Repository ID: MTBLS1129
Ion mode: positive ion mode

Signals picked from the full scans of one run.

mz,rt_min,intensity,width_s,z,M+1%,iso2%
354.283,7.73,5.0e3,15,-,-,-
485.361,7.73,3.6e3,3,-,-,-
185.115,7.74,6.0e3,54,-,-,-
415.230,7.74,3.5e3,3,1,28,-
353.264,7.74,2.9e3,3,-,-,-
583.326,7.74,2.5e3,6,-,-,-
229.139,7.74,5.6e3,42,-,-,-
218.151,7.74,3.4e3,27,-,-,-
220.026,7.76,2.9e3,5,-,-,-
709.492,7.76,3.9e3,64,-,-,-
280.095,7.76,3.8e3,6,-,-,-
371.264,7.76,3.6e3,12,-,-,-
229.142,7.77,6.3e3,4,-,-,-
604.538,7.77,2.8e3,11,-,-,-
189.114,7.77,3.5e3,7,-,-,-
478.327,7.77,3.1e3,7,-,-,-
515.357,7.78,3.0e3,85,-,-,-
510.355,7.79,5.0e3,3,1,26,-
865.518,7.79,2.9e3,8,1,54,-
427.304,7.79,5.5e3,96,-,-,-
728.578,7.79,2.5e3,6,-,-,-
210.127,7.80,6.3e3,3,-,-,-
104.107,7.80,3.4e3,27,-,-,-
812.604,7.80,4.1e3,3,-,-,-
445.336,7.80,4.0e3,12,-,-,-
552.403,7.81,7.5e3,4,1,27,-
217.104,7.81,7.0e3,7,-,-,-
584.475,7.81,4.7e3,3,1,24,-
574.385,7.81,4.0e3,4,1,40,-
331.262,7.81,7.0e3,3,-,-,-
387.184,7.81,2.7e3,2,-,-,-
471.331,7.82,3.6e3,84,-,-,-
362.243,7.82,2.8e3,2,-,-,-
339.288,7.82,1.8e4,10,1,23,-
265.253,7.82,4.8e3,3,1,25,-
375.226,7.82,3.8e3,3,-,-,-
337.104,7.82,3.7e3,28,-,-,-
362.237,7.82,3.1e3,2,-,-,-
230.141,7.82,2.6e3,5,-,-,-
357.299,7.83,5.9e3,3,-,-,-
379.280,7.83,5.5e3,3,-,-,-
540.445,7.83,4.8e3,3,1,37,-
460.271,7.83,3.1e3,22,-,-,-
768.564,7.83,5.6e3,7,-,-,-
536.369,7.84,3.1e3,5,-,-,-
99.513,7.84,1.3e4,25,-,-,-
484.469,7.84,2.5e3,3,-,-,-
351.225,7.85,5.6e3,3,-,-,-
578.416,7.85,5.2e3,8,1,28,-
345.210,7.85,4.1e3,3,-,-,-
496.420,7.85,3.5e3,3,-,-,-
284.913,7.85,3.0e3,2,-,-,-
501.375,7.85,2.8e3,3,-,-,-
363.182,7.85,1.8e4,3,1,21,38
744.591,7.85,5.9e3,19,-,-,-
709.496,7.85,3.7e3,4,-,-,-
728.564,7.85,2.8e3,2,-,-,-
723.504,7.85,2.7e3,7,-,-,-
872.539,7.85,2.6e3,6,-,-,-
165.989,7.86,1.1e4,93,-,-,-
167.986,7.86,4.7e3,21,-,-,-
457.350,7.86,3.9e3,4,1,35,-
289.250,7.86,3.7e3,3,-,-,-
700.490,7.86,2.9e3,27,-,-,-
218.148,7.86,2.9e3,3,-,-,-
890.527,7.86,2.8e3,44,-,-,-
91.505,7.87,1.5e4,29,-,-,-
383.278,7.87,4.2e3,31,-,-,-
69.994,7.87,3.9e3,24,-,-,-
400.304,7.87,3.7e3,92,-,-,-
271.158,7.87,2.5e3,5,-,-,-
371.098,7.87,1.2e4,3,1,31,-
355.070,7.87,9.9e3,2,1,33,-
539.349,7.87,5.3e3,3,-,-,-
371.102,7.88,1.2e4,3,1,33,-
889.525,7.88,5.4e3,45,-,-,-
516.381,7.88,3.4e3,2,-,-,-
865.526,7.88,3.3e3,3,-,-,-
575.101,7.88,3.0e3,3,1,56,62
406.263,7.88,5.8e3,25,-,-,-
282.281,7.88,2.9e3,5,-,-,-
575.112,7.88,2.5e3,4,-,-,-
98.961,7.89,1.6e4,25,-,-,-
472.363,7.89,5.5e3,10,-,-,-
91.008,7.89,3.6e3,24,-,-,-
100.510,7.89,5.6e3,25,-,-,-
489.361,7.90,7.9e3,73,-,-,-
893.556,7.90,3.8e3,33,1,36,-
230.138,7.90,2.6e3,3,-,-,-
190.109,7.90,2.5e3,6,-,-,-
142.988,7.91,6.4e3,28,-,-,-
863.508,7.91,5.1e3,30,1,50,-
217.104,7.91,7.1e3,2,-,-,-
516.388,7.91,4.1e3,14,1,44,-
282.277,7.91,2.9e3,4,-,-,-
100.957,7.92,6.7e3,27,-,-,-
794.509,7.92,4.9e3,8,-,-,-
478.327,7.92,2.9e3,12,-,-,-
428.335,7.93,7.3e3,21,-,-,-
889.525,7.93,5.4e3,45,-,-,-
217.107,7.93,7.6e3,3,-,-,-
361.234,7.94,1.4e4,50,1,22,-
140.996,7.94,1.3e4,38,-,-,-
166.106,7.94,5.5e3,26,-,-,-
145.954,7.94,4.3e3,25,-,-,-
280.098,7.94,3.5e3,3,-,-,-
825.480,7.94,3.0e3,31,-,-,-
472.363,7.95,6.3e3,10,-,-,-
329.269,7.95,4.6e3,6,-,-,-
384.308,7.95,3.1e3,20,-,-,-
186.981,7.96,6.2e3,32,-,-,-
724.518,7.96,4.2e3,26,-,-,-
709.493,7.96,3.9e3,8,-,-,-
220.023,7.96,3.4e3,42,-,-,-
538.335,7.97,8.2e3,6,-,-,-
111.020,7.97,5.3e3,31,-,-,-
143.959,7.98,9.0e3,30,-,-,-
329.272,7.98,5.1e3,14,-,-,-
184.986,7.99,1.6e4,33,-,-,-
247.167,7.99,3.8e3,33,-,-,-
865.525,7.99,3.6e3,4,-,-,-
190.106,7.99,2.7e3,3,-,-,-
638.450,7.99,2.6e3,17,-,-,-
217.107,8.00,7.6e3,4,-,-,-
667.561,8.00,4.9e3,3,1,43,-
445.336,8.00,3.9e3,16,-,-,-
496.358,8.00,2.6e3,2,-,-,-
282.281,8.00,2.7e3,3,-,-,-
280.097,8.01,7.5e3,6,-,-,-
310.313,8.01,6.2e3,2,-,-,-
241.885,8.01,5.8e3,3,-,-,-
382.319,8.01,3.9e3,1,-,-,-
132.054,8.01,3.1e3,2,-,-,-
333.278,8.01,1.8e4,3,1,17,-
184.073,8.01,1.7e4,45,-,-,-
542.358,8.01,3.6e3,4,-,-,-
391.195,8.01,2.9e3,3,-,-,-
638.455,8.01,2.7e3,3,1,40,-
520.377,8.02,1.0e4,4,1,31,-
389.197,8.02,8.3e3,3,-,-,-
812.552,8.02,7.8e3,13,1,38,-
790.560,8.02,7.8e3,26,-,-,-
798.539,8.02,6.9e3,37,-,-,-
377.242,8.02,6.7e3,3,-,-,-
796.516,8.02,5.7e3,25,-,-,-
813.683,8.02,5.4e3,30,-,-,-
713.494,8.02,3.5e3,6,1,58,-
868.543,8.02,3.2e3,26,-,-,-
745.594,8.02,3.0e3,35,-,-,-
872.541,8.02,2.5e3,8,-,-,-
774.543,8.02,3.7e3,16,-,-,-
229.139,8.03,7.5e3,18,-,-,-
665.464,8.03,6.9e3,40,-,-,-
422.301,8.03,6.3e3,5,1,22,16
568.566,8.03,3.1e3,22,1,36,-
321.314,8.03,2.6e3,6,-,-,-
706.588,8.03,3.5e3,27,-,-,-
867.541,8.04,8.0e3,34,-,-,-
229.142,8.04,7.0e3,6,-,-,-
796.624,8.04,2.7e3,7,-,-,-
560.412,8.04,4.4e3,21,-,-,-
220.026,8.04,3.4e3,2,-,-,-
362.237,8.05,2.6e3,25,-,-,-
540.535,8.06,1.9e4,3,1,35,-
163.098,8.07,3.5e3,44,-,-,-
792.580,8.07,5.5e3,15,-,-,-
750.534,8.07,3.3e3,35,-,-,-
167.991,8.07,3.0e3,16,-,-,-
746.595,8.08,6.9e3,51,-,-,-
218.151,8.08,3.4e3,42,-,-,-
728.579,8.08,3.0e3,21,-,-,-
339.288,8.09,1.2e4,10,-,-,-
169.026,8.09,4.8e3,15,-,-,-
865.526,8.09,3.0e3,3,-,-,-
393.218,8.09,2.5e3,3,-,-,-
770.498,8.09,5.9e3,16,-,-,-
236.073,8.09,5.6e3,16,1,16,-
713.444,8.09,5.1e3,8,-,-,-
395.220,8.10,2.0e4,3,1,22,39
748.525,8.10,8.8e3,26,-,-,-
434.275,8.10,7.3e3,14,-,-,-
700.496,8.10,2.6e3,4,-,-,-
413.266,8.10,1.2e4,14,1,25,-
749.525,8.11,3.8e3,26,-,-,-
747.597,8.11,2.7e3,44,-,-,-
702.560,8.12,1.7e4,14,-,-,-
546.395,8.13,2.9e3,5,1,31,-
450.291,8.14,7.5e3,87,-,-,-
670.421,8.14,3.4e3,11,-,-,-
768.570,8.14,1.3e4,8,1,28,45
494.317,8.14,8.5e3,32,-,-,-
794.580,8.14,6.6e3,10,-,-,-
836.662,8.14,2.8e3,16,-,-,-
265.253,8.15,1.5e4,3,1,18,-
834.595,8.15,1.4e4,19,-,-,-
380.209,8.15,1.3e4,4,1,22,37
782.851,8.15,1.3e4,9,-,-,-
856.577,8.15,1.1e4,8,1,41,19
850.552,8.15,1.1e4,7,1,35,18
792.563,8.15,1.0e4,12,-,-,-
740.526,8.15,9.8e3,10,-,-,-
812.556,8.15,9.1e3,7,1,35,-
741.531,8.15,8.3e3,35,1,41,-
872.538,8.15,7.6e3,10,1,38,21
666.483,8.15,4.9e3,3,1,45,-
814.570,8.15,4.8e3,7,-,-,-
848.542,8.15,4.8e3,8,1,32,-
771.498,8.15,4.6e3,11,-,-,-
821.526,8.15,3.8e3,21,-,-,-
898.549,8.15,3.5e3,7,1,40,-
158.154,8.15,3.3e3,79,-,-,-
873.534,8.15,3.2e3,4,1,50,-
700.490,8.15,2.9e3,27,-,-,-
714.509,8.15,2.7e3,6,-,-,-
283.261,8.15,2.6e3,3,-,-,-
804.839,8.15,2.5e3,2,-,-,-
625.390,8.15,1.6e4,45,1,32,-
846.530,8.15,6.7e3,10,1,43,-
136.021,8.15,4.9e3,171,-,-,-
793.553,8.15,4.8e3,10,-,-,-
666.476,8.15,4.7e3,28,-,-,-
876.570,8.15,3.5e3,13,1,45,28
341.179,8.15,3.0e3,4,-,-,-
818.598,8.15,2.9e3,17,-,-,-
349.183,8.16,3.1e3,61,-,-,-
915.545,8.16,2.8e3,10,-,-,-
378.211,8.16,2.7e3,4,-,-,-
282.281,8.16,2.5e3,5,-,-,-
681.575,8.17,9.0e3,3,1,36,-
305.157,8.17,3.6e3,66,-,-,-
742.530,8.17,2.9e3,6,-,-,-
651.565,8.19,5.8e3,3,-,-,-
145.955,8.19,2.5e3,11,-,-,-
762.587,8.20,1.1e4,18,-,-,-
383.204,8.20,8.5e3,25,-,-,-
194.153,8.21,1.6e4,120,-,-,-
774.609,8.21,3.1e3,12,-,-,-
719.626,8.21,5.5e3,4,1,51,-
437.196,8.21,2.6e3,20,-,-,-
718.540,8.22,6.0e3,18,-,-,-
512.503,8.22,4.3e3,4,1,30,-
445.337,8.22,3.6e3,26,-,-,-
351.287,8.22,2.9e3,3,-,-,-
354.285,8.23,6.7e3,58,-,-,-
516.391,8.23,3.4e3,4,-,-,-
451.315,8.23,4.9e3,2,1,29,-
357.137,8.24,7.0e3,76,-,-,-
745.559,8.24,5.7e3,13,-,-,-
713.447,8.24,3.0e3,20,-,-,-
217.104,8.25,7.2e3,12,-,-,-
494.565,8.25,7.5e3,3,1,37,-
744.557,8.26,1.7e4,17,-,-,-
220.026,8.27,4.2e3,4,-,-,-
560.411,8.27,3.0e3,18,-,-,-
190.106,8.27,2.8e3,37,-,-,-
230.141,8.28,3.0e3,3,-,-,-
217.107,8.30,7.6e3,2,-,-,-
336.326,8.30,4.3e3,4,-,-,-
568.429,8.30,3.3e3,3,1,48,-
568.565,8.30,2.6e3,5,1,40,-
610.577,8.31,3.8e3,4,-,-,-
516.384,8.31,3.6e3,26,-,-,-
770.564,8.32,3.8e3,2,-,-,-
190.111,8.33,2.5e3,3,-,-,-
359.241,8.33,6.8e3,67,-,-,-
236.073,8.33,6.2e3,30,-,-,-
248.059,8.33,3.4e3,8,-,-,-
792.581,8.35,5.7e3,14,-,-,-
230.141,8.35,2.8e3,3,-,-,-
164.119,8.35,2.8e3,53,-,-,-
166.104,8.36,6.2e3,35,-,-,-
425.214,8.37,6.4e3,37,-,-,-
149.081,8.37,5.1e3,57,-,-,-
341.304,8.37,6.0e3,3,1,22,-
312.090,8.37,4.7e3,4,1,21,29
217.107,8.38,7.7e3,4,-,-,-
633.149,8.39,6.6e3,3,1,56,38
355.068,8.39,3.2e3,3,1,34,-
371.103,8.39,3.3e3,3,-,-,-
727.578,8.39,2.9e3,9,-,-,-
718.541,8.39,2.8e3,6,-,-,-
677.558,8.40,3.0e3,12,1,48,-
220.023,8.41,4.6e3,18,-,-,-
248.055,8.42,3.8e3,50,-,-,-
299.140,8.43,1.1e4,3,1,16,-
584.262,8.43,4.9e3,3,-,-,-
585.267,8.43,4.6e3,3,1,29,-
607.252,8.43,3.1e3,3,1,33,-
767.571,8.43,6.3e3,14,-,-,-
820.611,8.43,3.2e3,2,-,-,-
247.167,8.44,4.5e3,33,-,-,-
162.102,8.44,3.4e3,103,-,-,-
621.437,8.44,5.1e3,14,-,-,-
301.077,8.44,3.0e3,6,-,-,-
522.593,8.45,9.9e3,3,1,37,8
776.583,8.45,4.1e3,3,-,-,-
522.597,8.46,1.0e4,4,1,35,8
788.555,8.46,7.5e3,12,1,41,-
607.389,8.46,2.9e3,10,1,44,-
230.144,8.46,2.5e3,3,-,-,-
708.505,8.46,1.9e4,10,1,42,9
685.434,8.46,9.2e3,10,1,47,11
229.139,8.46,8.3e3,10,-,-,-
217.104,8.47,7.5e3,6,-,-,-
737.515,8.47,4.7e3,4,1,43,-
766.568,8.48,1.5e4,15,-,-,-
693.486,8.48,7.9e3,2,1,37,10
688.535,8.49,1.7e4,4,1,35,11
693.491,8.50,7.7e3,5,1,38,10
644.507,8.50,2.0e4,4,1,34,8
649.463,8.50,1.5e4,4,1,33,7
284.295,8.51,1.3e4,2,1,25,-
167.996,8.51,5.2e3,2,-,-,-
366.376,8.51,5.0e3,2,-,-,-
133.064,8.51,2.5e3,10,-,-,-
406.268,8.51,5.6e3,4,-,-,-
236.070,8.51,5.2e3,3,-,-,-
744.556,8.51,4.5e3,7,-,-,-
556.456,8.52,1.6e4,4,1,31,6
473.361,8.52,7.5e3,3,1,29,-
584.485,8.52,5.0e3,4,-,-,-
768.576,8.52,3.8e3,4,-,-,-
638.607,8.52,3.0e3,4,1,37,-
512.428,8.53,5.2e3,4,1,33,-
540.461,8.53,4.8e3,4,1,39,-
383.277,8.53,3.6e3,2,-,-,-
217.104,8.53,7.3e3,8,-,-,-
229.142,8.55,7.8e3,3,-,-,-
807.568,8.56,1.9e4,15,-,-,-
383.203,8.56,2.9e3,10,-,-,-
689.555,8.58,3.1e3,9,1,40,-
230.144,8.58,2.5e3,3,-,-,-
413.471,8.59,1.0e4,2,-,-,-
429.240,8.59,5.1e3,3,1,25,13
167.033,8.59,2.9e3,4,-,-,-
149.023,8.60,9.6e3,3,-,-,-
121.028,8.60,2.8e3,4,-,-,-
166.105,8.63,5.7e3,2,-,-,-
762.599,8.63,3.9e3,4,-,-,-
234.040,8.65,1.8e4,154,-,-,-
301.076,8.65,2.7e3,16,-,-,-
733.556,8.65,1.3e4,18,1,31,-
754.533,8.66,1.8e4,13,1,41,-
236.073,8.66,4.2e3,14,-,-,-
403.241,8.66,2.7e3,3,1,34,-
235.043,8.66,2.7e3,62,-,-,-
504.360,8.66,2.6e3,3,1,41,-
459.304,8.67,4.9e3,3,1,41,-
550.627,8.69,6.7e3,5,1,37,8
220.023,8.69,5.0e3,12,1,16,-
236.070,8.69,3.8e3,3,-,-,-
149.081,8.71,4.6e3,80,-,-,-
166.106,8.75,5.1e3,8,-,-,-
321.314,8.76,3.4e3,3,1,21,-
217.104,8.78,6.0e3,3,-,-,-
229.139,8.81,5.6e3,3,-,-,-
312.325,8.84,8.7e3,4,-,-,-
220.023,8.84,5.0e3,38,-,-,-
217.107,8.85,5.5e3,4,-,-,-
166.103,8.86,4.8e3,10,-,-,-
441.296,8.86,4.2e3,7,1,30,-
217.104,8.89,5.0e3,3,-,-,-
520.509,8.90,1.6e4,7,1,34,-
560.500,8.91,6.8e3,6,1,34,-
217.107,8.92,5.3e3,6,-,-,-
236.073,8.93,3.1e3,8,-,-,-
166.107,8.95,4.2e3,3,-,-,-
166.102,8.98,3.9e3,1,-,-,-
312.327,9.00,8.8e3,2,-,-,-
310.313,9.00,7.6e3,1,-,-,-
280.097,9.00,5.8e3,1,-,-,-
212.073,9.00,3.1e3,2,-,-,-
133.065,9.00,2.9e3,2,-,-,-
405.262,9.01,5.8e3,16,-,-,-
425.213,9.01,3.0e3,13,-,-,-
188.957,9.01,2.7e3,63,-,-,-
229.139,9.02,5.0e3,10,-,-,-
236.073,9.15,2.9e3,3,-,-,-
733.555,9.17,2.5e3,13,-,-,-
229.139,9.19,4.9e3,3,-,-,-
338.345,9.21,2.7e3,3,-,-,-
217.107,9.22,5.1e3,3,-,-,-
808.575,9.24,2.7e3,2,-,-,-
338.339,9.28,2.9e3,20,-,-,-
236.070,9.29,2.8e3,14,-,-,-
149.931,9.32,1.5e4,70,1,3,-
217.104,9.32,5.4e3,6,-,-,-
229.139,9.32,5.3e3,5,-,-,-
147.931,9.36,1.5e4,70,-,-,-
625.390,9.36,2.6e3,19,-,-,-
236.073,9.40,2.8e3,5,-,-,-
229.139,9.42,6.1e3,3,-,-,-
493.314,9.44,7.9e3,18,-,-,-
166.103,9.47,5.2e3,29,-,-,-
405.258,9.48,7.3e3,10,1,27,-
280.097,9.50,6.2e3,2,-,-,-
167.994,9.50,5.8e3,2,-,-,-
318.929,9.50,3.5e3,2,-,-,-
382.319,9.50,3.0e3,1,-,-,-
179.063,9.50,2.7e3,2,-,-,-
